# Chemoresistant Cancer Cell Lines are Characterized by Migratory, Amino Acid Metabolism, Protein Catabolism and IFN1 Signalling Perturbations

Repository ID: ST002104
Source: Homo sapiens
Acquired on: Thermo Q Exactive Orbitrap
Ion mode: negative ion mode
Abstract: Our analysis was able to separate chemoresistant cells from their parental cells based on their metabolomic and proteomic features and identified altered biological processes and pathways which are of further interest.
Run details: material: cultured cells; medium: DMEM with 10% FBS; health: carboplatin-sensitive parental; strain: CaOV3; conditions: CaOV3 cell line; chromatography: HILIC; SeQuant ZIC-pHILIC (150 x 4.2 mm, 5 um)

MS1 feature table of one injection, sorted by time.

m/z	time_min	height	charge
91.022	6.76	6.7e5	-
440.935	6.76	5.7e5	-
763.559	6.78	1.1e6	-
294.799	6.78	9.2e5	-
399.710	6.79	2.4e6	-
159.066	6.79	1.5e6	-
201.080	6.79	8.8e5	-
581.526	6.81	1.8e6	-
381.202	6.81	7.9e5	-
352.003	6.82	2.0e6	-
201.223	6.84	1.8e6	-
478.293	6.84	1.1e6	-
388.748	6.84	7.4e5	-
494.591	6.85	4.3e6	-
429.302	6.85	2.3e6	-
579.528	6.85	1.7e6	-
404.819	6.85	8.3e5	-
492.593	6.87	5.2e6	-
614.451	6.87	1.7e6	-
583.524	6.87	1.7e6	-
408.815	6.87	9.1e5	-
483.628	6.87	8.0e5	-
185.887	6.87	6.6e5	-
92.068	6.88	7.8e5	-
353.071	6.90	7.7e5	-
155.143	6.90	7.5e5	-
480.908	6.93	2.5e6	-
394.695	6.93	1.2e6	-
291.085	6.93	1.2e6	-
469.945	6.93	1.1e6	-
763.560	6.93	1.1e6	-
201.226	6.94	1.9e6	-
201.202	6.94	1.9e6	-
293.176	6.94	1.8e6	-
176.038	6.94	7.7e5	-
201.191	6.96	4.8e6	-
292.080	6.96	3.2e6	-
387.980	6.96	3.0e6	-
391.975	6.96	1.7e6	-
482.906	6.96	1.2e6	-
287.797	6.96	1.1e6	-
621.304	6.96	8.8e5	-
440.936	6.96	8.2e5	-
374.731	6.97	1.5e6	-
656.775	6.97	9.1e5	-
379.014	6.99	2.0e6	-
567.843	6.99	1.9e6	-
301.045	6.99	1.2e6	-
265.069	6.99	9.6e5	-
613.448	7.00	4.3e6	-
476.912	7.00	2.4e6	-
245.156	7.00	1.9e6	-
263.070	7.00	1.8e6	-
569.842	7.00	1.4e6	-
171.102	7.00	1.3e6	-
442.934	7.00	1.1e6	-
389.978	7.02	3.7e6	-
318.723	7.02	1.7e6	-
565.844	7.02	1.3e6	-
223.131	7.02	1.2e6	-
612.452	7.02	1.1e6	-
478.910	7.03	3.8e6	-
496.589	7.03	1.8e6	-
411.292	7.03	1.7e6	-
238.108	7.03	1.2e6	-
92.067	7.03	7.8e5	-
201.107	7.05	2.9e6	-
587.200	7.05	2.5e6	-
201.222	7.05	2.3e6	-
585.203	7.05	2.1e6	-
741.501	7.05	1.9e6	-
763.560	7.05	8.3e5	-
292.140	7.05	8.0e5	-
237.125	7.06	3.2e6	-
199.134	7.06	2.7e6	-
407.656	7.06	2.0e6	-
201.102	7.06	1.8e6	-
299.047	7.06	1.8e6	-
381.012	7.06	1.2e6	-
143.108	7.06	1.1e6	-
191.835	7.06	8.0e5	-
490.595	7.08	4.7e6	-
105.936	7.08	3.6e6	-
488.597	7.08	2.1e6	-
331.212	7.08	1.9e6	-
556.324	7.08	1.2e6	-
154.087	7.08	1.2e6	-
385.234	7.08	1.1e6	-
487.306	7.08	1.0e6	-
390.699	7.08	8.1e5	-
448.306	7.09	4.6e6	1
317.884	7.09	3.6e6	-
391.284	7.09	2.1e6	-
597.303	7.09	1.6e6	-
408.814	7.09	1.5e6	-
315.886	7.11	3.0e6	-
406.816	7.11	2.4e6	-
319.882	7.11	1.6e6	-
242.175	7.11	1.6e6	-
199.170	7.11	1.4e6	-
404.819	7.11	1.4e6	-
527.344	7.11	1.3e6	-
495.749	7.11	1.3e6	-
497.748	7.11	1.0e6	-
281.060	7.12	3.0e6	2
200.142	7.12	2.5e6	-
171.066	7.12	2.4e6	-
241.072	7.12	2.3e6	-
333.091	7.12	2.3e6	-
401.291	7.12	1.6e6	-
241.996	7.14	4.0e6	-
1031.550	7.14	3.3e6	1
181.991	7.14	2.7e6	-
242.187	7.14	1.9e6	-
242.994	7.14	1.8e6	-
514.283	7.14	1.7e6	-
165.055	7.15	4.8e6	-
579.216	7.15	4.7e6	-
255.113	7.15	3.2e6	-
508.120	7.15	2.8e6	-
372.155	7.15	2.7e6	-
253.557	7.15	2.3e6	-
208.010	7.15	2.0e6	-
226.018	7.15	1.6e6	-
522.283	7.15	1.4e6	-
151.040	7.15	9.4e5	-
150.989	7.17	4.0e6	-
135.045	7.17	3.5e6	-
595.174	7.17	3.4e6	-
157.050	7.17	3.0e6	-
305.023	7.17	2.9e6	-
273.132	7.17	2.9e6	-
289.119	7.17	2.7e6	-
203.001	7.17	2.4e6	-
1062.162	7.17	2.4e6	-
195.045	7.17	1.9e6	-
144.012	7.17	1.8e6	-
177.018	7.17	1.7e6	-
93.034	7.17	1.6e6	-
352.041	7.17	1.6e6	-
193.007	7.17	1.5e6	-
88.514	7.17	9.6e5	-
134.061	7.18	5.1e6	-
149.028	7.18	4.8e6	-
328.151	7.18	4.4e6	-
777.176	7.18	4.2e6	-
188.035	7.18	3.6e6	-
259.075	7.18	3.5e6	-
345.145	7.18	2.8e6	-
142.051	7.18	2.7e6	-
296.082	7.18	2.6e6	-
682.206	7.18	2.3e6	-
98.061	7.18	2.0e6	-
174.023	7.18	1.9e6	-
127.897	7.18	1.8e6	-
415.048	7.18	1.8e6	-
165.023	7.18	1.5e6	-
93.031	7.18	1.4e6	-
185.045	7.18	1.3e6	-
237.960	7.18	1.3e6	-
160.044	7.18	1.2e6	-
272.124	7.18	1.0e6	-
116.934	7.20	5.0e6	-
144.066	7.20	2.7e6	-
598.210	7.20	2.7e6	-
257.078	7.20	2.3e6	-
227.103	7.20	2.1e6	-
95.025	7.20	1.1e6	-
572.158	7.21	1.5e6	-
375.029	7.21	9.6e5	-
205.867	7.23	4.5e6	-
306.155	7.23	4.0e6	-
244.155	7.23	2.2e6	1
200.165	7.23	1.4e6	-
238.108	7.23	5.3e5	-
302.479	7.23	5.3e5	-
101.024	7.24	9.2e5	-
301.767	7.24	7.7e5	-
344.035	7.24	7.5e5	-
637.130	7.26	2.1e6	1
254.697	7.26	1.4e6	-
792.538	7.26	5.5e5	-
87.045	7.27	4.1e6	-
548.488	7.27	1.6e6	2
189.068	7.27	1.2e6	-
252.087	7.27	1.1e6	-
207.865	7.27	1.0e6	-
288.473	7.27	8.8e5	-
514.672	7.27	8.3e5	-
549.988	7.27	6.1e5	2
119.017	7.27	5.9e5	-
125.035	7.29	3.2e6	-
302.978	7.29	1.8e6	2
301.979	7.29	1.5e6	-
167.531	7.29	1.2e6	-
364.326	7.29	8.4e5	3
303.977	7.29	7.8e5	-
401.123	7.29	5.4e5	-
524.988	7.29	5.3e5	-
258.511	7.30	3.9e6	-
